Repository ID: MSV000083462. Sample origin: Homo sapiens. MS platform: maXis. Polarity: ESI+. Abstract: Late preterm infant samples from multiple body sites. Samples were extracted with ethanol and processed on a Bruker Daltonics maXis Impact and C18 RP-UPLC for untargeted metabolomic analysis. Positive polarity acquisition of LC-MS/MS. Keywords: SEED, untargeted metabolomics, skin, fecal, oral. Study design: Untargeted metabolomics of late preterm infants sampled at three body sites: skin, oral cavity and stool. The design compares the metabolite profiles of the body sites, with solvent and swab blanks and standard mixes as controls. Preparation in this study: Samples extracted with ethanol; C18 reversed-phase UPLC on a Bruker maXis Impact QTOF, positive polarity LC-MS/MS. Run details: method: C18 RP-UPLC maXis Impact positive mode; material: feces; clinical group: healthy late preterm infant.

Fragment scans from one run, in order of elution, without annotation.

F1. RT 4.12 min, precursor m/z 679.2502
# m/z, height
337.1038, 59
338.1077, 9
365.1347, 100
365.1920, 5
366.1389, 21
367.1396, 4
391.0898, 3

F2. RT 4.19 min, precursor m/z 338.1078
# m/z, height
105.0334, 31
131.0009, 22
146.0994, 18
149.0135, 43
149.0567, 17
151.0048, 18
167.0241, 15
197.0122, 19
215.0255, 21
338.1085, 100

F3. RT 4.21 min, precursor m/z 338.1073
# m/z, height
105.0331, 55
109.0643, 28
131.0015, 34
149.0020, 22
149.0587, 26
215.0201, 26
229.0747, 23
247.0835, 68
265.0923, 24
285.0661, 30
336.1805, 48
338.1111, 100

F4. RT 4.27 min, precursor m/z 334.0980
# m/z, height
105.0329, 30
149.0594, 100
150.0633, 10

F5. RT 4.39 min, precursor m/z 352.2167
# m/z, height
105.0340, 20
215.0220, 21
243.0893, 16
253.0583, 16
273.1005, 16
285.0644, 30
289.0720, 23
291.1116, 36
307.0887, 16
316.1915, 77
317.1906, 23
333.2036, 30
334.2047, 52
350.1941, 28
352.2141, 100

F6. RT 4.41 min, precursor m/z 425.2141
# m/z, height
107.0833, 8
123.0446, 9
133.0997, 8
147.1158, 6
149.0975, 8
152.1057, 10
152.9905, 7
162.9810, 6
167.0250, 9
178.9942, 7
180.9880, 16
189.1135, 9
198.9971, 10
215.0213, 9
227.1243, 11
265.1896, 9
423.2016, 12
425.2151, 100

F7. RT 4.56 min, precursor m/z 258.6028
# m/z, height
95.0495, 6
105.0332, 100
106.0365, 7
112.9877, 2
115.0077, 2
133.0146, 2
149.0101, 2
160.9918, 3
163.0749, 35
164.0794, 6
178.9998, 12
197.0117, 22
215.0226, 36
216.0276, 2
233.0312, 3

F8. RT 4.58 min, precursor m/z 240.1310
# m/z, height
77.0384, 2
95.0483, 6
105.0330, 100
106.0358, 11
163.0753, 22
164.0780, 5

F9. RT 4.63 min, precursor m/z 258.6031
# m/z, height
95.0498, 4
105.0330, 92
106.0363, 10
112.9912, 4
133.0160, 4
151.0253, 4
160.9913, 16
163.0751, 32
164.0785, 6
179.0010, 34
180.0048, 4
191.0586, 6
197.0122, 59
198.0168, 5
207.0529, 4
215.0224, 100
216.0268, 11
233.0316, 6

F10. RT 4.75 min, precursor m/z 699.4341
# m/z, height
247.0853, 10
337.1027, 8
353.2290, 12
355.1653, 5
367.1822, 11
369.1952, 100
370.1978, 17
373.1869, 5
385.1561, 5
385.1867, 11
387.2058, 59
388.2072, 15
401.1773, 9
403.1983, 15
407.0505, 8
696.3957, 6
697.4135, 7
699.4325, 7

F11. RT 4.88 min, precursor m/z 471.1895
# m/z, height
158.1533, 9
189.1114, 6
227.0586, 19
241.0756, 6
245.0695, 73
245.1391, 12
246.0748, 8
259.0877, 6
261.1098, 9
263.0797, 100
264.0858, 9
281.0908, 8
283.0872, 7
301.0954, 68
302.0985, 12
319.1059, 46
415.1682, 7
471.1889, 92

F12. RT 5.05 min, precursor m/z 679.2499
# m/z, height
247.0860, 3
337.1034, 54
338.1090, 11
351.2144, 3
353.2279, 5
365.1347, 100
366.1383, 25
367.1197, 4
367.1737, 3
367.2092, 2
369.1537, 4
369.1896, 3
385.1919, 3
387.2079, 10

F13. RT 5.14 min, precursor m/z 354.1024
# m/z, height
105.0346, 38
121.0293, 34
135.0432, 21
147.1142, 18
149.0587, 28
179.0000, 17
215.0232, 59
335.1823, 21
354.1033, 100

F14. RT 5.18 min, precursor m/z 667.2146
# m/z, height
335.1833, 3
337.1041, 53
338.1078, 12
351.2130, 2
353.0994, 100
353.1988, 3
353.2303, 3
354.1025, 25
355.1057, 2

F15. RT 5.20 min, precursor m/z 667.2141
# m/z, height
337.1036, 82
338.1075, 12
350.1991, 4
351.1199, 4
351.1802, 6
351.2166, 8
352.2119, 5
353.0978, 100
353.2015, 7
353.2310, 9
354.1029, 28
355.1047, 3
369.1922, 5
371.1669, 4
371.2049, 6
622.0242, 4
665.3023, 4
665.4093, 7

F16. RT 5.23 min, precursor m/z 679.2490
# m/z, height
337.1055, 31
338.1056, 7
347.1809, 2
349.1985, 3
351.1836, 3
351.2142, 3
353.0995, 100
354.1031, 12
365.1366, 57
366.1377, 11

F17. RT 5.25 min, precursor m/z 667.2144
# m/z, height
335.1877, 6
335.2192, 4
337.1044, 100
338.1081, 21
339.1098, 3
351.1810, 3
353.0992, 89
354.1034, 18
355.1036, 2
369.1985, 2
549.2308, 3
609.2501, 7

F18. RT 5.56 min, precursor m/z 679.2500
# m/z, height
335.2194, 2
337.1056, 50
338.1098, 13
339.1096, 2
351.2134, 5
365.1356, 100
366.1389, 26
367.1440, 3
367.1750, 3
383.1720, 3
385.1892, 21
386.1886, 3
387.2064, 2
677.4407, 4

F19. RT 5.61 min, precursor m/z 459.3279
# m/z, height
149.0599, 6
233.0684, 3
385.1889, 3
387.2064, 2
457.2607, 3
457.3112, 11
459.3269, 100

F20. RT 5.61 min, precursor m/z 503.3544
# m/z, height
119.0833, 2
261.1110, 2
351.1868, 2
369.1946, 3
501.2320, 3
501.2763, 3
501.3396, 11
503.3530, 100

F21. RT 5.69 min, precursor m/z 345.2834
# m/z, height
85.0281, 100
86.0302, 6
95.0866, 3
105.0332, 30
109.1009, 3
129.0775, 2
133.0282, 7
144.1015, 13
149.0615, 9
163.0749, 21
164.0804, 3
177.0569, 2
183.1744, 7
285.2046, 15
286.2121, 4
345.2822, 10

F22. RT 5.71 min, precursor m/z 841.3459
# m/z, height
279.1736, 5
280.1774, 3
339.1949, 6
340.2000, 2
399.2138, 3
525.2758, 2
541.2413, 2
601.2636, 3
661.2893, 6
662.2846, 2
721.3061, 11
722.3058, 5
723.3093, 3
781.3245, 35
782.2528, 2
782.3278, 15
783.3320, 5
841.3447, 100

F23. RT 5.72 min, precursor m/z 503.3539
# m/z, height
89.0598, 2
105.0340, 2
121.0992, 2
125.0976, 3
261.1087, 2
317.1720, 3
369.1968, 2
371.2105, 3
381.1479, 2
399.1471, 5
417.1603, 3
501.3384, 23
503.3552, 100

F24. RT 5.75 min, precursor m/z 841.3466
# m/z, height
221.1319, 2
261.1641, 2
279.1752, 4
339.1950, 5
340.1947, 2
399.2198, 2
481.2164, 3
541.2410, 2
601.2668, 2
661.2776, 4
662.2889, 3
721.3024, 17
722.3074, 6
781.3248, 41
782.3298, 16
783.3329, 4
839.5169, 2
841.3445, 100

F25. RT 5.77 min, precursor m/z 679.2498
# m/z, height
335.2188, 5
337.1039, 49
338.1095, 9
365.1357, 100
365.2288, 2
366.1389, 22
367.1492, 3
367.2017, 5
369.1896, 4
371.2091, 2
383.1747, 4
385.1879, 4
677.4434, 9

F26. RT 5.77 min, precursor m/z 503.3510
# m/z, height
105.0350, 3
107.0848, 5
133.0982, 3
149.0605, 3
257.0763, 4
317.1768, 7
371.2133, 3
501.2328, 3
501.2853, 10
501.3391, 41
503.3529, 100

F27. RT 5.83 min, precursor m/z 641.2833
# m/z, height
149.0612, 8
227.1268, 70
228.1319, 8
245.0679, 15
263.0818, 23
295.2220, 9
301.0928, 6
335.2189, 8
337.1088, 8
337.2359, 8
371.2083, 7
397.1530, 7
415.1631, 20
453.1795, 79
454.1814, 25
471.1873, 41
472.1934, 10
641.2834, 100

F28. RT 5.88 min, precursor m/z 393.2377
# m/z, height
85.0306, 10
95.0867, 5
109.1024, 6
119.0848, 6
144.1001, 5
159.1159, 6
231.0921, 5
233.0714, 8
247.0860, 6
255.0923, 5
269.1097, 6
273.1008, 6
335.1919, 6
351.1796, 10
353.1918, 10
369.1950, 12
391.2476, 7
393.2387, 100

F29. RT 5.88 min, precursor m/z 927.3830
# m/z, height
143.0830, 1
247.1515, 1
305.1843, 2
347.1969, 1
365.2103, 5
366.2129, 1
485.2520, 1
614.2921, 1
687.3050, 2
747.3149, 3
748.3192, 2
807.2828, 1
807.3405, 8
808.3420, 2
867.3607, 20
868.3640, 11
869.3629, 3
927.3822, 100

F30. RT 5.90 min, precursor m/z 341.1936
# m/z, height
105.0332, 100
106.0362, 5
133.0996, 7
149.0580, 5
163.0755, 86
164.0765, 11
215.0220, 7
247.0825, 6
269.1457, 5
285.1294, 7
317.1618, 6
341.1927, 52

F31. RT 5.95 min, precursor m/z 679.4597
# m/z, height
333.2021, 3
335.2193, 11
336.2206, 3
337.1046, 45
338.1098, 12
363.1233, 4
364.1260, 3
365.1360, 94
365.1940, 4
365.2299, 7
366.1389, 19
366.2327, 3
367.1436, 4
367.2086, 23
368.2149, 4
369.1926, 4
677.4448, 9
679.4596, 100

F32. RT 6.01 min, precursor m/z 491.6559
# m/z, height
105.0332, 41
106.0364, 3
149.0596, 63
150.0630, 7
179.0015, 4
197.0122, 7
215.0228, 10
267.0541, 6
273.0773, 3
285.0642, 9
334.0966, 100
335.0993, 12
345.0647, 3
371.0799, 12
372.0832, 2
389.0905, 9
475.1064, 29
476.1097, 8

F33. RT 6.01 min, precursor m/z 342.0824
# m/z, height
77.0382, 4
95.0489, 6
105.0334, 100
106.0363, 7
149.0597, 61
150.0631, 6
150.9839, 17
163.0749, 8
168.9943, 9
176.9993, 5
194.9757, 4
195.0104, 9
212.9845, 16
220.9902, 4
230.9934, 6
239.0009, 21
265.0121, 6
283.0274, 20

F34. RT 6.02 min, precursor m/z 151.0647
# m/z, height
77.0386, 26
78.0420, 3
95.0489, 32
96.0522, 4
105.0347, 100
106.0377, 16
149.0597, 18

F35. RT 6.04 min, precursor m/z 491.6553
# m/z, height
105.0331, 40
106.0364, 3
149.0596, 61
150.0630, 6
179.0016, 3
197.0120, 7
215.0225, 10
267.0543, 6
273.0773, 3
285.0646, 8
334.0966, 100
335.0994, 12
345.0642, 3
371.0802, 13
372.0837, 2
389.0901, 10
475.1063, 29
476.1093, 8

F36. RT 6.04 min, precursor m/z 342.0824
# m/z, height
77.0385, 5
95.0480, 6
105.0333, 100
106.0369, 7
149.0594, 67
150.0634, 8
150.9844, 20
163.0754, 11
168.9931, 7
176.9978, 5
194.9753, 4
195.0097, 11
212.9844, 19
220.9890, 4
230.9957, 7
239.0006, 24
265.0137, 7
283.0270, 25

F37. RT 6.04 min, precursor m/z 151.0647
# m/z, height
77.0385, 26
78.0416, 2
95.0487, 33
96.0520, 4
105.0346, 100
106.0380, 15
149.0599, 17

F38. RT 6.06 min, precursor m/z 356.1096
# m/z, height
105.0333, 57
106.0370, 3
119.0489, 8
149.0595, 100
150.0623, 4
160.9908, 2
163.0276, 2
179.0005, 6
197.0118, 10
215.0224, 18
267.0530, 4
285.0654, 6
311.0800, 9

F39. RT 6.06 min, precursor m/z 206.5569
# m/z, height
77.0397, 12
95.0488, 21
96.0532, 4
105.0340, 100
106.0379, 14
117.0008, 6
150.9863, 6
160.9912, 10
161.9948, 5
168.9926, 4
179.0019, 53
197.0128, 80
198.0154, 8

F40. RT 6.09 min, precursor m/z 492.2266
# m/z, height
105.0332, 45
106.0356, 3
149.0595, 60
150.0623, 5
179.0023, 4
197.0129, 7
215.0228, 10
267.0537, 6
285.0645, 10
326.1640, 5
334.0967, 100
335.0992, 10
355.2151, 4
371.0797, 13
373.2258, 7
389.0905, 9
475.1051, 24
476.1083, 8

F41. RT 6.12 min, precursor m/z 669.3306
# m/z, height
337.1038, 3
338.1075, 2
353.0787, 3
353.1940, 2
355.2144, 10
371.2099, 9
372.2158, 2
373.2261, 100
374.2289, 17
375.2304, 3
389.2200, 3
391.2368, 31
392.2387, 6
669.3286, 16

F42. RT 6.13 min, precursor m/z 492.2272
# m/z, height
105.0325, 48
149.0596, 68
150.0642, 9
184.0732, 15
197.0114, 7
215.0231, 8
267.0524, 7
285.0643, 11
326.1669, 6
334.0965, 100
335.0992, 13
345.0641, 5
355.2130, 8
371.0822, 13
373.2256, 11
389.0925, 12
475.1076, 30
476.1058, 7

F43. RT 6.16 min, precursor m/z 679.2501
# m/z, height
337.1040, 58
338.1087, 11
339.1089, 3
363.1205, 2
365.1354, 100
366.1382, 25
367.1382, 3
367.2077, 3
677.4421, 6

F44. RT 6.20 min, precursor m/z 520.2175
# m/z, height
99.0431, 3
105.0327, 12
125.0004, 3
149.0595, 100
150.0620, 10
184.0731, 63
185.0759, 4
193.0863, 9
337.1248, 3
373.2256, 5

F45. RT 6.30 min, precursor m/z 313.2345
# m/z, height
81.0693, 3
83.0841, 3
93.0696, 2
105.0331, 39
106.0372, 2
149.0598, 100
150.0625, 6
293.2119, 4
313.2343, 23

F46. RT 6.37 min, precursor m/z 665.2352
# m/z, height
337.1048, 75
338.1074, 16
339.1105, 2
351.1205, 100
352.1235, 21
353.1251, 3
371.2097, 5
389.2194, 2

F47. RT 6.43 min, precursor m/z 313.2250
# m/z, height
81.0691, 5
95.0847, 2
105.0329, 38
107.0486, 5
133.1014, 2
149.0596, 100
150.0629, 6
157.1025, 2
159.1174, 6

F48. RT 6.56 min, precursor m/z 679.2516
# m/z, height
337.1046, 100
338.1083, 18
339.1113, 2
365.1359, 66
366.1396, 15

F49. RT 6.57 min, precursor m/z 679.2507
# m/z, height
335.1890, 5
337.1043, 100
338.1078, 20
353.1986, 4
365.1360, 59
366.1384, 14
367.1428, 2
659.3241, 2
677.3346, 2

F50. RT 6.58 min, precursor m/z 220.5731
# m/z, height
77.0376, 11
95.0486, 17
105.0340, 80
106.0421, 3
117.0034, 4
150.9824, 15
160.9912, 14
168.9961, 7
179.0017, 40
197.0122, 64
201.0004, 3
202.0170, 5
215.0224, 100
216.0271, 13

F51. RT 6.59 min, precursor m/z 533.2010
# m/z, height
105.0332, 89
106.0358, 7
163.0753, 76
164.0785, 9
179.0021, 4
197.0136, 7
215.0227, 13
301.1113, 3
341.0670, 3
359.0789, 5
362.1279, 93
363.1303, 10
399.1104, 8
503.1372, 100
504.1406, 33
505.1439, 7
521.1459, 12
522.1514, 4

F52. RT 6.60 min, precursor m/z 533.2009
# m/z, height
105.0331, 100
106.0362, 6
163.0753, 78
164.0777, 7
179.0015, 4
197.0122, 9
215.0225, 11
301.1095, 3
341.0692, 4
362.1270, 77
363.1298, 6
399.1093, 11
400.1143, 4
503.1371, 96
504.1404, 30
505.1476, 5
521.1464, 10
531.3564, 5

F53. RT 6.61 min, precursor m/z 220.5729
# m/z, height
77.0366, 9
95.0487, 13
105.0335, 86
106.0371, 6
150.9843, 18
160.9904, 18
168.9942, 5
179.0020, 37
197.0114, 51
202.0174, 4
214.9749, 4
215.0225, 100
216.0249, 7
217.0778, 4

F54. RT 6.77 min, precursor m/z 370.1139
# m/z, height
95.0480, 5
105.0332, 100
106.0369, 10
150.9827, 3
163.0749, 44
164.0793, 4
209.0249, 4
253.0173, 7
357.0415, 2
367.1455, 3

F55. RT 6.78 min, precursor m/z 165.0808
# m/z, height
77.0386, 21
95.0487, 33
96.0520, 4
105.0348, 100
106.0381, 14

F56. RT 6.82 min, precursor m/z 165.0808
# m/z, height
77.0382, 23
78.0415, 2
95.0488, 33
96.0519, 3
105.0348, 100
106.0381, 16

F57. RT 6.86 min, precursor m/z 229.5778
# m/z, height
77.0385, 7
95.0486, 9
105.0341, 61
106.0357, 8
160.9910, 10
179.0027, 31
185.0446, 4
197.0122, 64
199.0677, 3
215.0230, 100
216.0240, 5
217.0759, 7

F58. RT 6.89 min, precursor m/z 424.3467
# m/z, height
81.0704, 8
85.0296, 26
105.0340, 8
119.0879, 8
123.1199, 8
152.9946, 10
163.0760, 11
180.9903, 9
319.1976, 24
320.1992, 7
337.2085, 100
338.2136, 20
339.2147, 7
355.2203, 27
356.2224, 8
373.2306, 7
421.7704, 8
424.3454, 49

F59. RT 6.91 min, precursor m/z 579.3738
# m/z, height
89.0619, 53
102.0703, 23
121.0672, 50
124.0838, 22
133.0898, 100
144.0810, 42
146.0981, 16
147.0839, 21
165.0961, 21
166.0951, 27
177.1175, 63
188.1088, 18
247.2125, 65
291.2400, 24
363.1867, 18
407.2151, 38
451.2441, 36
495.2690, 34

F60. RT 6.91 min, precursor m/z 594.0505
# m/z, height
85.1043, 18
89.0618, 67
121.0685, 45
124.0854, 15
133.0900, 100
144.0801, 36
147.0845, 23
165.0964, 16
166.0942, 24
177.1181, 62
188.1080, 15
247.2124, 53
291.2390, 24
363.1915, 15
407.2172, 32
451.2433, 41
495.2718, 35
592.3674, 29

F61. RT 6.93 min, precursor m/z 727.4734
# m/z, height
89.0631, 6
102.0720, 2
121.0698, 3
133.0913, 13
144.0832, 4
165.0978, 3
166.0971, 4
177.1191, 7
221.1473, 2
247.2165, 8
291.2448, 6
407.2209, 3
451.2477, 3
495.2767, 2
724.4568, 10
724.9602, 8
725.4616, 4
727.4654, 100

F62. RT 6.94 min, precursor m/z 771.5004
# m/z, height
89.0633, 7
121.0694, 3
133.0912, 13
144.0831, 5
165.0971, 2
166.0973, 3
177.1193, 8
188.1114, 3
221.1473, 2
247.2161, 7
291.2438, 6
407.2211, 3
451.2459, 4
495.2761, 2
768.4851, 9
768.9916, 10
769.4955, 5
771.4941, 100

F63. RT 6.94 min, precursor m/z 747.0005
# m/z, height
89.0633, 51
102.0719, 11
121.0695, 24
124.0850, 13
133.0911, 100
144.0830, 30
147.0863, 14
165.0974, 14
166.0977, 25
177.1195, 53
188.1115, 18
221.1485, 16
247.2162, 59
248.2190, 12
291.2439, 49
407.2209, 20
451.2481, 22
495.2765, 14

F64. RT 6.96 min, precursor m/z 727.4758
# m/z, height
89.0635, 6
121.0702, 2
133.0919, 11
144.0839, 4
147.0871, 2
165.0980, 2
166.0984, 3
177.1206, 6
188.1119, 2
247.2176, 8
291.2456, 5
407.2229, 2
451.2511, 4
495.2782, 2
724.4602, 10
724.9630, 9
725.4658, 4
727.4698, 100

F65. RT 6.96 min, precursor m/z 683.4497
# m/z, height
89.0635, 6
121.0702, 3
124.0870, 2
133.0921, 11
144.0837, 4
165.0984, 2
166.0979, 2
177.1206, 5
247.2172, 7
291.2452, 5
365.1525, 2
407.2230, 2
451.2502, 3
495.2794, 2
680.4319, 13
680.9327, 9
681.4346, 5
683.4412, 100

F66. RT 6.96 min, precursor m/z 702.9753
# m/z, height
89.0638, 60
121.0698, 27
124.0867, 14
133.0922, 100
144.0841, 29
147.0869, 17
165.0990, 22
166.0985, 27
177.1210, 52
188.1129, 16
221.1488, 16
247.2174, 73
248.2200, 14
291.2458, 56
365.1533, 27
407.2231, 20
451.2504, 26
495.2769, 16

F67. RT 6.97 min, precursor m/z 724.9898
# m/z, height
89.0636, 55
121.0704, 24
133.0918, 100
144.0841, 33
147.0869, 15
165.0985, 21
166.0982, 26
177.1206, 57
188.1123, 14
221.1486, 16
247.2168, 69
291.2450, 54
407.2227, 21
423.2174, 17
451.2496, 27
495.2776, 16
721.5024, 15
722.5027, 15

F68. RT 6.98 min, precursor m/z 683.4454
# m/z, height
89.0637, 6
121.0699, 3
133.0917, 11
144.0837, 3
165.0981, 2
166.0977, 2
177.1204, 5
247.2168, 7
291.2456, 4
365.1522, 2
366.1555, 2
407.2210, 3
451.2500, 3
495.2780, 2
680.4325, 13
680.9351, 9
681.4357, 5
683.4409, 100

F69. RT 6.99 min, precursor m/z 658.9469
# m/z, height
89.0636, 56
102.0722, 13
121.0700, 25
133.0919, 100
144.0837, 34
147.0872, 17
165.0987, 21
166.0981, 22
177.1207, 50
188.1126, 17
221.1495, 13
247.2169, 73
248.2211, 17
291.2456, 48
365.1545, 13
407.2223, 17
451.2510, 26
495.2775, 13

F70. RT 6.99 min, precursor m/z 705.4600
# m/z, height
89.0635, 5
121.0695, 3
133.0920, 11
144.0836, 3
147.0859, 2
165.0983, 2
166.0981, 3
177.1202, 5
188.1123, 2
247.2179, 6
291.2462, 5
365.1538, 8
407.2226, 3
451.2521, 3
702.4458, 10
702.9481, 8
703.4508, 4
705.4555, 100

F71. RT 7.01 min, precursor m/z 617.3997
# m/z, height
89.0636, 5
121.0699, 4
133.0916, 8
144.0830, 2
147.0865, 2
165.0974, 2
166.0978, 2
177.1198, 4
247.2163, 6
291.2439, 3
319.2389, 3
407.2226, 2
451.2482, 2
540.0276, 4
614.3882, 14
614.8881, 10
615.3912, 5
617.3964, 100

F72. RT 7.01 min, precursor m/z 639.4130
# m/z, height
89.0636, 5
102.0718, 2
121.0694, 3
133.0912, 10
144.0827, 3
147.0865, 2
165.0974, 2
166.0985, 2
177.1200, 4
247.2160, 5
291.2448, 4
407.2227, 2
451.2499, 3
495.2789, 1
636.4007, 13
636.9028, 9
637.4037, 5
639.4104, 100

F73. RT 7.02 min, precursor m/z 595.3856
# m/z, height
85.1045, 2
89.0632, 6
121.0699, 4
133.0914, 9
144.0832, 2
147.0863, 2
165.0978, 2
166.0980, 2
177.1197, 3
247.2164, 5
291.2442, 3
407.2206, 3
451.2501, 2
495.2777, 2
592.3734, 16
592.8760, 10
593.3762, 5
595.3820, 100

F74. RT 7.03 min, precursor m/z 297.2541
# m/z, height
67.0570, 6
79.0573, 5
81.0727, 29
83.0886, 4
93.0735, 14
95.0890, 35
107.0898, 9
109.1047, 22
113.0632, 4
121.1057, 9
127.1167, 6
135.1218, 16
149.1381, 5
155.1490, 30
169.1292, 100
170.1325, 11
251.2459, 5
279.2434, 7
